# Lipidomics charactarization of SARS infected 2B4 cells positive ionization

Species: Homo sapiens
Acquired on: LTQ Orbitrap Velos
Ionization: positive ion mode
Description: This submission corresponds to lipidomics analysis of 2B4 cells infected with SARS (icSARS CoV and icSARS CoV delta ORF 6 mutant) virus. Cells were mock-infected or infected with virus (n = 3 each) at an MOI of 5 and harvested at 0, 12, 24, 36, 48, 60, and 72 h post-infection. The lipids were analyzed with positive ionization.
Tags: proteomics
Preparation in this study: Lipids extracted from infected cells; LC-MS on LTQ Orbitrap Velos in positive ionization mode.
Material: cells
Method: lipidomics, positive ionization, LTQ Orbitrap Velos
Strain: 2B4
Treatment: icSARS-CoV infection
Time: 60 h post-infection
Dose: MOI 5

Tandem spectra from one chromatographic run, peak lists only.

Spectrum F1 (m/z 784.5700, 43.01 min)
[724.5403:999]
[725.5036:616]
[184.0150:408]
[600.5354:153]
[601.5394:86]
[723.5375:76]
[599.5387:31]

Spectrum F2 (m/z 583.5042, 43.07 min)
[279.2393:999]
[565.5309:313]
[269.1910:232]
[527.3627:205]
[491.4558:172]
[285.1961:141]
[509.4766:87]
[203.1225:77]
[277.2842:67]
[267.1517:67]
[287.2190:61]
[271.2056:59]
[425.3974:56]
[261.2216:50]
[547.4875:49]
[201.1214:46]
[187.0824:37]
[305.3040:37]
[297.2976:32]
[351.3080:32]
[281.2632:31]
[493.5325:31]

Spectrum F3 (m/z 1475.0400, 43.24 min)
[744.7633:999]
[927.7120:523]
[706.5017:419]
[719.3163:223]
[783.6733:202]
[760.6637:193]
[745.6299:189]
[770.7476:186]
[705.6779:172]
[741.6932:169]
[729.5566:166]
[769.8903:149]
[1416.0776:138]
[753.5571:136]
[737.9287:124]
[775.6956:123]
[786.6924:121]
[758.7094:118]
[768.7622:111]
[707.5799:105]
[755.4869:94]
[873.5000:93]

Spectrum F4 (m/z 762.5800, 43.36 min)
[184.0350:999]
[185.0130:319]
[186.0331:109]

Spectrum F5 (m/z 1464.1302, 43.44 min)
[760.6056:999]
[704.5824:839]
[943.6844:176]
[774.6316:166]
[944.7152:150]
[734.5749:150]
[730.6003:147]
[761.6707:133]
[718.6783:105]
[703.6920:91]
[1405.0913:73]
[887.7025:51]

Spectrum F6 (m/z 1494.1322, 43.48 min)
[760.5908:999]
[734.6066:891]
[774.6092:150]
[748.5953:120]
[943.6886:69]
[1435.1918:56]
[917.6580:44]
[761.5959:30]

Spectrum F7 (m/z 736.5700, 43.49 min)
[184.0166:999]
[185.0049:292]
[186.0044:130]

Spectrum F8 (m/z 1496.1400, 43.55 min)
[761.6342:999]
[735.6042:864]
[762.6246:606]
[760.6046:547]
[736.6086:522]
[734.5966:519]
[775.6419:135]
[749.6429:120]
[1437.0964:110]
[774.6115:96]
[776.6492:95]
[748.6182:86]
[750.5851:78]
[918.7003:67]
[944.6840:65]
[945.7230:40]
[919.7573:40]

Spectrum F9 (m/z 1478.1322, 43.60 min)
[718.5918:999]
[760.6230:700]
[744.6190:174]
[774.6309:132]
[732.6318:124]
[734.6349:109]
[943.6639:99]
[692.5858:95]
[1419.2083:73]
[786.6255:69]
[761.6097:66]
[717.6592:49]
[762.6368:36]

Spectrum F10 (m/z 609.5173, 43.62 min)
[279.2247:999]
[591.5223:334]
[355.0592:265]
[305.2591:159]
[311.2266:92]
[553.3873:81]
[517.4916:72]
[277.2436:58]
[285.1567:56]
[269.2537:54]
[535.4620:51]
[287.1963:48]
[281.0385:47]
[573.5204:44]
[313.2924:40]
[261.2021:38]
[199.0763:36]
[203.1127:35]
[135.0090:34]
[371.2732:34]
[267.1144:34]
[213.1752:33]

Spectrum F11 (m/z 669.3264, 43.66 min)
[652.2779:999]
[295.2774:807]
[340.0066:250]
[277.2641:84]

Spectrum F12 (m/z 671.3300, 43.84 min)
[654.3254:999]
[295.2441:533]
[297.2474:237]
[296.2561:215]
[341.9723:156]
[653.6373:151]
[339.9637:84]
[340.9595:68]
[277.2133:45]

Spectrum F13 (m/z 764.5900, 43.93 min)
[184.0719:999]
[185.0755:396]
[186.0761:392]
[187.0797:97]

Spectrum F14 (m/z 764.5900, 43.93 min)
[184.0235:999]
[186.0231:499]
[185.0245:495]
[623.5307:156]
[187.0120:122]
[705.5838:50]
[721.5893:41]
[609.5634:35]

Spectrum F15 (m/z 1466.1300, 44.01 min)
[706.6221:999]
[760.6234:891]
[732.6267:301]
[734.6333:214]
[761.6873:156]
[774.6598:152]
[943.6584:142]
[944.7137:125]
[720.6230:108]
[705.7168:100]
[1407.2269:74]
[748.6216:52]
[762.6807:33]
[917.7466:31]

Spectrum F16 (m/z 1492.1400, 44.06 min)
[732.5719:999]
[760.5607:935]
[706.5768:184]
[786.5975:175]
[774.5815:161]
[746.6552:155]
[943.6484:103]
[758.6667:100]
[1433.1654:81]
[761.5917:69]
[731.6547:69]
[734.6567:67]
[915.7034:53]
[762.6954:38]
[800.6466:36]
[944.6779:33]
[969.7659:30]

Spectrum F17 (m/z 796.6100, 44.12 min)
[184.0303:999]
[655.6080:165]
[185.0074:116]
[654.6016:30]

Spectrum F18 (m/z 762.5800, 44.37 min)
[184.0268:999]
[185.0217:289]
[186.0241:102]
[378.2676:53]

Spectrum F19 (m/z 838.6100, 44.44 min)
[183.9970:999]
[653.5751:218]
[184.9991:210]
[186.0119:42]

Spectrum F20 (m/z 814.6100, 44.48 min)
[184.0081:999]
[771.5243:690]
[673.5483:557]
[184.9870:245]
[629.5724:181]
[755.5613:128]
[185.9974:94]
[691.5576:49]

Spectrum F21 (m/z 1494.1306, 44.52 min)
[760.5975:999]
[734.5955:945]
[774.6318:143]
[748.6207:129]
[733.6086:90]
[761.6010:65]
[943.6947:60]
[1435.0726:56]
[732.6939:46]
[917.7245:45]
[762.6879:30]

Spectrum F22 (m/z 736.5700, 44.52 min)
[184.0719:999]
[185.0755:243]
[186.0761:111]
[124.9989:48]

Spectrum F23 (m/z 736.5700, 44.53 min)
[184.0254:999]
[185.0080:306]
[186.0204:128]

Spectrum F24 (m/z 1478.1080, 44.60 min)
[718.5831:999]
[760.6169:732]
[732.5687:154]
[744.6281:145]
[774.6932:125]
[943.6660:125]
[1419.1754:93]
[786.5353:93]
[761.6966:72]
[692.6616:71]
[717.5593:56]
[734.6416:55]
[762.6490:49]
[746.7032:35]
[706.6808:34]
[901.7020:30]

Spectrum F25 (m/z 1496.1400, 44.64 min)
[761.6245:999]
[735.6051:879]
[762.6238:602]
[760.6135:583]
[734.6095:533]
[736.6045:514]
[749.6079:149]
[775.6554:137]
[1437.2129:116]
[776.6318:99]
[748.6382:94]
[750.6631:85]
[774.6719:79]
[944.7708:49]
[918.6951:46]
[945.7737:42]
[919.6594:40]
[763.5842:35]

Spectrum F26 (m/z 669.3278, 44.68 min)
[652.2321:999]
[295.2428:837]
[339.9659:250]
[277.2403:102]
[652.8781:37]

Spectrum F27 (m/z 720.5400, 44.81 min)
[579.5269:999]
[184.0200:156]
[578.5701:143]
[577.5564:95]
[580.2253:44]

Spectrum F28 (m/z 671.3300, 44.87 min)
[654.2943:999]
[295.2360:389]
[297.2909:305]
[296.3068:191]
[342.0532:177]
[340.0016:75]
[341.0716:69]
[277.3304:64]
[653.2573:55]

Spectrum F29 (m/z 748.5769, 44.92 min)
[184.0197:999]
[364.2318:803]
[385.2657:313]
[730.5186:129]
[607.5412:90]
[364.8860:37]
[390.2574:35]

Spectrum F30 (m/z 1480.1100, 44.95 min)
[760.6780:999]
[720.6105:959]
[719.6014:880]
[761.6152:804]
[762.5887:634]
[718.6189:551]
[732.6912:549]
[734.6835:450]
[746.6456:380]
[748.6769:344]
[774.7277:325]
[1421.1674:294]
[733.6648:182]
[775.6857:167]
[706.5796:165]
[693.6519:112]
[692.5013:111]
[745.6816:108]
[735.6911:107]
[944.6844:106]
[788.6890:97]
[787.7087:86]

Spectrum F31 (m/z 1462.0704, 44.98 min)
[943.7225:999]
[760.6874:841]
[703.6705:689]
[718.6753:277]
[604.6674:172]
[603.6500:162]
[744.6837:149]
[719.5686:147]
[771.7753:146]
[692.6843:120]
[1404.1254:110]
[733.9579:97]
[758.6741:90]
[774.6384:88]
[577.6970:86]
[731.5695:83]
[693.4354:70]
[759.7534:68]
[971.6755:63]
[770.6010:60]
[761.6965:56]
[704.4606:52]

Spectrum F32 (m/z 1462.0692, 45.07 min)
[744.6750:999]
[603.6223:676]
[730.7655:487]
[718.5901:429]
[577.5465:325]
[885.6353:272]
[720.6479:242]
[692.6253:217]
[894.7706:214]
[719.5083:198]
[746.6877:183]
[756.6187:165]
[745.6471:160]
[884.7145:159]
[717.6964:156]
[770.7865:126]
[706.7191:114]
[1403.2097:111]
[829.9712:104]
[732.6720:104]
[784.6185:102]
[693.7304:100]

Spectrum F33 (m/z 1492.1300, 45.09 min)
[732.6179:999]
[760.6156:884]
[786.6390:201]
[706.5583:189]
[774.6403:155]
[746.6568:149]
[758.6901:102]
[943.7173:102]
[1433.2220:72]
[734.6079:66]
[800.7639:40]
[915.6705:35]
[718.6084:31]
[969.7834:30]

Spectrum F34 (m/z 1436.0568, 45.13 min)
[718.6186:999]
[577.4570:663]
[732.6101:427]
[744.7368:300]
[706.7561:173]
[760.7556:167]
[730.6284:165]
[1377.1323:152]
[733.5836:124]
[678.5249:121]
[915.7446:113]
[885.6658:108]
[734.6677:96]
[774.6818:91]
[676.6489:86]
[705.6445:80]
[1418.1610:79]
[704.7011:75]
[746.7598:73]
[916.7871:70]
[702.7090:67]
[692.4433:63]

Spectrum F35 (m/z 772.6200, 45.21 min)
[184.0191:999]
[729.5185:305]
[185.0123:148]
[631.5203:71]
[603.5895:59]
[186.0229:45]

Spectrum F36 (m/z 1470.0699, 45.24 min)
[735.6068:999]
[736.6271:566]
[734.7041:540]
[749.6904:114]
[1470.0865:96]
[708.6977:84]
[762.6608:83]
[709.6969:80]
[763.7610:68]
[918.7742:67]
[707.6267:61]
[748.7115:61]
[761.7815:58]
[764.7593:52]
[733.6432:48]
[750.6484:48]
[778.7063:42]
[1411.3501:40]
[706.9417:38]
[917.7325:38]
[720.7560:37]
[1323.9642:34]

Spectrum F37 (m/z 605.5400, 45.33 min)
[265.2093:999]
[266.2160:833]
[267.2287:294]
[322.2342:194]
[247.1871:194]
[531.4977:190]
[530.5094:178]
[321.2565:178]
[248.2101:160]
[549.4995:112]
[135.0440:83]
[323.2603:79]
[149.0577:70]
[165.0971:60]
[249.2016:56]
[136.0368:46]
[151.0695:45]
[150.1758:37]
[548.5336:36]
[137.0406:35]
[153.0801:35]
[163.0601:34]

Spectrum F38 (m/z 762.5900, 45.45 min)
[184.0190:999]
[185.0199:282]
[185.9971:116]
[378.2459:75]

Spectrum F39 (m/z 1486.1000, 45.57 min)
[718.6083:999]
[768.6366:810]
[794.6777:477]
[692.6394:476]
[770.6969:296]
[744.6960:213]
[782.7295:178]
[1427.2670:162]
[796.7188:117]
[808.7787:114]
[769.6089:109]
[720.7612:108]
[781.0281:102]
[795.4644:98]
[783.9240:92]
[750.7542:91]
[952.6627:88]
[966.7267:80]
[749.7883:72]
[767.7106:71]
[775.9235:71]
[756.6641:71]

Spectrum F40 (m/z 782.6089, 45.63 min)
[184.0508:999]
[723.5180:833]
[599.5437:143]
[641.5976:93]
[627.5822:37]
[724.2686:37]

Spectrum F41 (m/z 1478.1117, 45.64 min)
[718.6068:999]
[760.5844:728]
[774.6215:156]
[732.6358:110]
[692.6228:98]
[744.6790:92]
[786.7710:88]
[943.8384:85]
[734.6560:76]
[1419.2175:67]
[717.6111:58]
[761.5488:58]
[746.6935:42]

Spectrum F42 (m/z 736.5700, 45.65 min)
[184.0719:999]
[185.0755:260]
[186.0763:108]

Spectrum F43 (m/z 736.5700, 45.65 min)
[184.0074:999]
[185.0060:331]
[186.0136:148]

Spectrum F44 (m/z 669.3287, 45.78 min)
[652.2574:999]
[295.2755:784]
[339.9991:261]
[277.2906:82]
[613.4620:62]

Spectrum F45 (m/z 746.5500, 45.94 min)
[605.5792:999]
[184.0377:421]
[604.6163:133]
[603.5987:86]
[185.0021:40]
[606.2654:36]

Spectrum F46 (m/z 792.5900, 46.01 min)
[651.5933:999]
[184.0208:361]
[650.6229:121]
[748.5399:105]
[749.5403:52]
[607.6099:33]

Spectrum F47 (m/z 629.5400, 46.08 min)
[342.2909:999]
[341.3073:645]
[343.2967:576]
[270.1760:57]
[345.2659:49]
[203.1291:38]
[269.1878:38]
[271.2101:34]
[204.1202:34]

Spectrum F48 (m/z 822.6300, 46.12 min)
[184.0296:999]
[681.6061:168]
[763.5537:101]
[184.9867:92]
[639.5471:31]

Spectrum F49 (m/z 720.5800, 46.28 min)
[184.0279:999]
[579.5734:177]
[185.0144:148]
[186.0231:53]
[720.5848:48]
[280.2603:44]

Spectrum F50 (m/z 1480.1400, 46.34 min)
[761.6172:999]
[719.6090:997]
[760.6186:843]
[720.6183:795]
[762.6243:641]
[718.6201:549]
[734.6259:327]
[735.6251:292]
[745.7339:282]
[774.7101:273]
[746.6704:249]
[775.6389:162]
[736.6690:154]
[733.6351:154]
[744.6129:154]
[1421.1282:145]
[732.7085:139]
[706.5841:130]
[748.6818:97]
[944.7771:96]
[776.7612:79]
[945.7203:78]

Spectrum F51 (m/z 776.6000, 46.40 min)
[184.0267:999]
[390.2593:288]
[185.0105:272]
[387.2767:100]
[186.0289:96]
[392.2905:84]
[758.5875:62]
[385.2625:33]

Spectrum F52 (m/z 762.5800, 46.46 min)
[184.0317:999]
[185.0309:283]
[186.0173:110]
[378.2540:51]

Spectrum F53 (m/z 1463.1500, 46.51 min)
[745.6333:999]
[744.6329:980]
[718.5920:936]
[719.6090:858]
[759.6126:144]
[733.6959:144]
[758.6308:126]
[732.5867:125]
[1404.1400:97]
[928.6809:73]
[902.6771:71]
[901.7122:67]
[927.7190:67]
[760.6801:35]
[943.7390:33]

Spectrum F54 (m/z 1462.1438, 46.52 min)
[744.6180:999]
[718.6132:922]
[758.6813:133]
[732.6139:126]
[927.7280:74]
[901.6465:69]
[1403.1738:54]
[719.2408:46]

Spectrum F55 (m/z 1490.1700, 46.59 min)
[745.6575:999]
[746.6407:942]
[744.6251:774]
[758.6639:140]
[760.6605:139]
[759.6802:116]
[771.7719:90]
[772.7247:84]
[1431.1813:78]
[929.7157:74]
[928.8141:61]
[719.7115:57]
[927.6766:55]
[720.6093:54]
[770.6891:48]
[718.6406:45]

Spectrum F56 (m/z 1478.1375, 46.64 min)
[760.5919:999]
[718.5867:800]
[744.6031:242]
[734.5883:210]
[732.6008:148]
[774.6007:127]
[943.7006:79]
[1419.1179:55]
[758.6881:41]
[901.7410:35]

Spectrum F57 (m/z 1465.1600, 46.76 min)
[746.6544:999]
[747.6309:847]
[719.6230:734]
[718.6128:631]
[745.6598:497]
[720.6273:496]
[744.6515:224]
[721.6803:219]
[760.6712:168]
[733.6384:149]
[1406.1102:113]
[761.7269:111]
[930.8074:100]
[732.6721:91]
[902.7224:72]
[759.6509:72]
[929.7542:69]
[734.6904:59]
[901.6689:48]
[903.7167:33]
[735.7371:31]
[748.3069:31]

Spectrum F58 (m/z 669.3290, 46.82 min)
[652.2667:999]
[295.2538:780]
[339.9652:247]
[613.4695:163]
[277.2653:75]

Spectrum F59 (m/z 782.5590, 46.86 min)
[627.5609:999]
[723.5261:401]
[184.0243:239]
[641.5759:80]
[599.5674:62]
[628.1924:56]

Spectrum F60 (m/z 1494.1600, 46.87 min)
[748.6135:999]
[775.6454:937]
[760.6019:919]
[746.6366:904]
[719.6488:859]
[774.6241:768]
[734.5989:750]
[747.6559:696]
[718.6158:574]
[776.6641:557]
[720.6075:519]
[749.6323:373]
[1435.1234:330]
[745.6143:269]
[762.7202:230]
[761.6414:198]
[733.5433:165]
[744.7751:155]
[750.6932:151]
[789.6926:148]
[732.6156:109]
[788.7429:95]

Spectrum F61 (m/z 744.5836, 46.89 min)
[184.0170:999]
[603.5638:431]
[504.3583:102]

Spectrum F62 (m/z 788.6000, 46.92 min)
[184.0169:999]
[184.9980:243]
[603.5385:130]
[186.0161:74]

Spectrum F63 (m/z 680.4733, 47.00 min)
[624.4996:999]
[662.6220:323]
[663.5813:306]
[623.4183:225]
[557.5724:177]
[568.4125:138]
[535.5433:135]
[184.1086:90]
[323.3416:79]
[625.1071:51]
[185.1273:47]
[608.6123:39]
[579.5839:36]
[331.2343:32]
[596.4789:32]
